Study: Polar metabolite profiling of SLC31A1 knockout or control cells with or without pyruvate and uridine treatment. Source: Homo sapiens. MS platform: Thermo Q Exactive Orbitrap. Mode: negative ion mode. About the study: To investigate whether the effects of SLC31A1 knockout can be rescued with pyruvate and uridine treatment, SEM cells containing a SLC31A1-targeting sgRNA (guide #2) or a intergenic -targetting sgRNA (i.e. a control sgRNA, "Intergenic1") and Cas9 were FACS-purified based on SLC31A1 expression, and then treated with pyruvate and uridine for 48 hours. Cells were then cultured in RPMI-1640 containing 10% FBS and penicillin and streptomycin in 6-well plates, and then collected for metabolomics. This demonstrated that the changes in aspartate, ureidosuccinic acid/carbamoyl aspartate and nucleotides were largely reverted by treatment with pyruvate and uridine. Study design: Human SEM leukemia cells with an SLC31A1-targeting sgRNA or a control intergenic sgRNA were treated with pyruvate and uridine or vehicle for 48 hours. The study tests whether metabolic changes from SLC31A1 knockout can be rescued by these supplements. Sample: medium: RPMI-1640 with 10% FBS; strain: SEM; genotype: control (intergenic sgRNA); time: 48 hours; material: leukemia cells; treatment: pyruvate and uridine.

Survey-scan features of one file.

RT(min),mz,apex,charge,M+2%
0.46,94.981,2.7e6,1,-
0.62,94.981,2.7e6,-,-
0.81,94.981,2.8e6,-,-
1.08,94.981,2.8e6,-,-
1.50,885.556,3.1e6,1,25
1.54,283.264,4.5e6,1,2
1.57,422.997,9.7e7,1,8
1.57,379.007,9.4e7,1,8
1.57,226.018,3.3e7,1,4
1.57,153.997,2.5e7,1,4
1.57,333.014,1.3e7,1,13
1.57,306.986,9.0e6,1,8
1.57,255.233,5.9e6,1,1
1.57,350.976,5.6e6,1,10
1.57,242.013,4.8e6,1,4
1.57,847.007,4.2e6,1,25
1.57,152.989,2.2e6,1,5
1.57,364.988,1.6e6,1,15
1.59,332.006,1.7e6,-,-
1.62,293.176,1.7e6,1,-
1.64,374.246,2.0e6,1,-
1.67,820.576,1.5e6,1,16
1.86,547.963,3.1e6,1,46
1.99,157.123,1.8e6,-,-
2.09,346.051,3.3e6,1,2
2.09,302.061,1.7e6,-,-
2.24,155.986,7.3e6,1,33
2.24,161.036,2.2e6,1,-
2.26,646.988,3.3e6,-,-
2.27,129.056,3.4e6,1,-
2.29,135.056,1.2e8,1,-
2.29,165.067,7.1e6,1,-
2.29,237.052,5.6e6,1,-
2.29,121.041,3.9e6,1,-
2.29,149.036,2.5e6,1,-
2.29,461.041,2.5e6,1,-
2.29,151.051,2.0e6,1,-
2.34,129.056,2.3e6,-,-
2.42,138.020,2.0e6,-,-
2.49,170.001,4.8e6,1,33
2.59,364.061,1.5e6,-,-
2.59,138.020,2.1e6,-,-
2.62,94.981,3.3e6,-,-
2.67,161.989,2.0e6,1,-
2.69,178.992,6.6e7,1,-
2.69,148.994,5.7e7,1,4
2.69,120.999,1.5e7,-,-
2.69,122.007,3.3e6,-,-
2.69,138.020,2.3e6,-,-
2.77,100.040,1.5e6,-,-
2.79,94.981,3.3e6,-,-
2.82,222.982,1.5e7,1,5
2.82,150.002,5.9e6,1,-
2.84,193.008,1.5e7,1,-
2.84,446.972,1.2e7,1,8
2.84,164.989,4.2e6,1,-
2.84,147.020,3.1e6,-,-
2.84,180.988,3.0e6,-,-
2.84,138.020,2.2e6,-,-
2.94,458.909,1.3e7,1,-
2.94,410.960,6.2e6,1,7
2.94,381.970,2.4e6,1,11
2.99,170.010,3.0e6,1,-
3.01,122.991,5.2e6,-,-
3.06,126.968,6.8e6,-,-
3.09,365.975,7.1e6,1,8
3.09,124.994,2.8e6,1,-
3.09,460.905,2.2e6,1,8
3.13,426.938,1.2e8,1,13
3.13,338.958,6.1e6,-,-
3.16,94.981,3.3e6,-,-
3.19,122.991,1.1e7,-,-
3.24,292.965,8.1e6,-,-
3.24,129.019,6.0e6,-,-
3.24,186.957,4.7e6,-,-
3.29,155.992,3.3e6,-,-
3.29,142.963,1.5e6,-,-
3.31,139.989,5.4e6,-,-
3.31,156.959,2.4e6,-,-
3.33,126.968,1.0e7,1,-
3.33,135.056,8.5e6,-,-
3.33,111.009,2.2e6,-,-
3.33,101.024,1.8e6,-,-
3.36,184.961,5.2e7,1,-
3.36,122.991,2.6e7,-,-
3.36,154.963,2.3e7,-,-
3.36,140.982,5.2e6,-,-
3.36,123.999,3.1e6,-,-
3.36,106.996,2.2e6,-,-
3.36,258.090,2.1e6,-,-
3.40,382.947,2.4e6,-,-
3.40,395.173,1.7e6,-,-
3.41,153.993,6.8e6,-,-
3.46,291.957,1.5e6,-,-
3.48,122.991,3.8e7,-,-
3.48,94.996,2.5e6,-,-
3.50,258.018,1.7e6,-,-
3.51,139.989,1.2e7,1,-
3.51,228.951,7.7e6,-,-
3.51,289.954,2.5e6,-,-
3.52,258.010,4.0e6,1,-
3.53,257.868,3.1e6,-,-
3.53,123.056,2.2e6,-,-
3.55,106.996,3.1e6,-,-
3.55,398.967,2.3e6,-,-
3.58,110.991,2.1e7,-,-
3.58,822.914,4.7e6,-,-
3.60,94.981,2.2e6,-,-
3.62,395.050,1.7e6,-,-
3.63,175.486,2.2e6,-,-
3.65,394.750,2.0e6,-,-
3.65,87.996,1.6e6,-,-
3.68,122.991,4.6e7,-,-
3.68,94.996,3.6e6,-,-
3.68,395.174,2.8e6,-,-
3.68,138.968,1.7e6,-,-
3.70,153.067,2.3e6,-,-
3.70,353.975,1.7e6,-,-
3.73,155.966,2.0e6,-,-
3.75,138.980,1.7e6,-,-
3.78,106.996,4.3e6,-,-
3.78,197.481,1.9e6,-,-
3.78,108.003,1.7e6,-,-
3.80,321.985,2.3e6,-,-
3.82,262.984,2.2e6,-,-
3.82,198.014,1.8e6,-,-
3.85,140.982,1.3e7,-,-
3.85,257.873,4.7e6,-,-
3.85,226.009,3.4e6,-,-
3.87,395.180,2.5e6,-,-
3.87,175.486,2.1e6,-,-
3.87,138.980,2.0e6,-,-
3.90,394.760,2.9e6,-,-
3.90,198.002,2.6e6,-,-
3.90,277.991,2.4e6,-,-
3.92,257.877,1.9e6,-,-
3.92,258.026,1.7e6,-,-
3.92,139.023,1.6e6,-,-
3.95,123.999,6.7e6,-,-
3.95,258.093,5.2e6,-,-
3.95,395.174,3.0e6,-,-
3.95,153.988,2.8e6,-,-
3.95,138.991,2.1e6,-,-
3.95,149.997,1.8e6,-,-
3.95,176.984,1.6e6,-,-
3.97,258.010,6.7e6,1,-
3.97,197.977,1.6e6,-,-
4.00,139.989,2.0e7,-,-
4.00,138.980,2.1e6,-,-
4.00,112.987,1.7e6,-,-
4.02,394.987,6.2e6,-,-
4.02,184.023,1.8e6,-,-
4.04,258.098,2.5e6,-,-
4.05,106.996,5.1e6,-,-
4.05,188.984,1.9e6,-,-
4.07,139.989,2.0e7,-,-
4.07,154.993,1.9e6,-,-
4.07,175.486,1.7e6,-,-
4.09,395.008,6.3e6,-,-
4.09,258.088,3.7e6,-,-
4.09,138.968,1.6e6,-,-
4.12,153.993,9.9e6,-,-
4.12,394.882,1.8e6,-,-
4.14,307.014,1.6e6,-,-
4.14,261.974,2.8e6,-,-
4.14,229.016,1.8e6,-,-
4.14,201.002,1.7e6,-,-
4.16,258.010,7.3e6,-,-
4.19,122.991,5.7e7,-,-
4.19,257.937,2.5e6,-,-
4.19,129.019,1.9e6,-,-
4.19,234.970,1.8e6,-,-
4.19,302.015,1.6e6,-,-
4.21,258.019,3.4e6,-,-
4.22,124.994,1.1e7,-,-
4.22,154.996,2.3e6,-,-
4.22,178.987,1.7e6,-,-
4.24,398.958,4.3e6,-,-
4.24,395.050,2.3e6,-,-
4.24,110.991,3.2e7,-,-
4.24,135.986,7.0e6,-,-
4.24,138.991,2.8e6,-,-
4.24,234.985,2.8e6,-,-
4.24,140.990,1.9e6,-,-
4.26,258.004,5.7e6,-,-
4.27,87.997,3.1e6,-,-
4.29,184.023,2.5e6,-,-
4.29,228.008,1.5e6,-,-
4.32,257.970,1.8e7,-,-
4.32,87.885,1.0e7,-,-
4.32,188.984,2.3e6,-,-
4.34,168.984,5.2e6,-,-
4.34,175.486,3.0e6,-,-
4.34,234.970,1.8e6,-,-
4.37,198.014,1.9e6,-,-
4.37,207.983,1.5e6,-,-
4.38,273.976,5.3e7,-,-
4.38,257.945,3.4e6,-,-
4.38,258.100,1.9e6,-,-
4.39,257.868,5.5e6,-,-
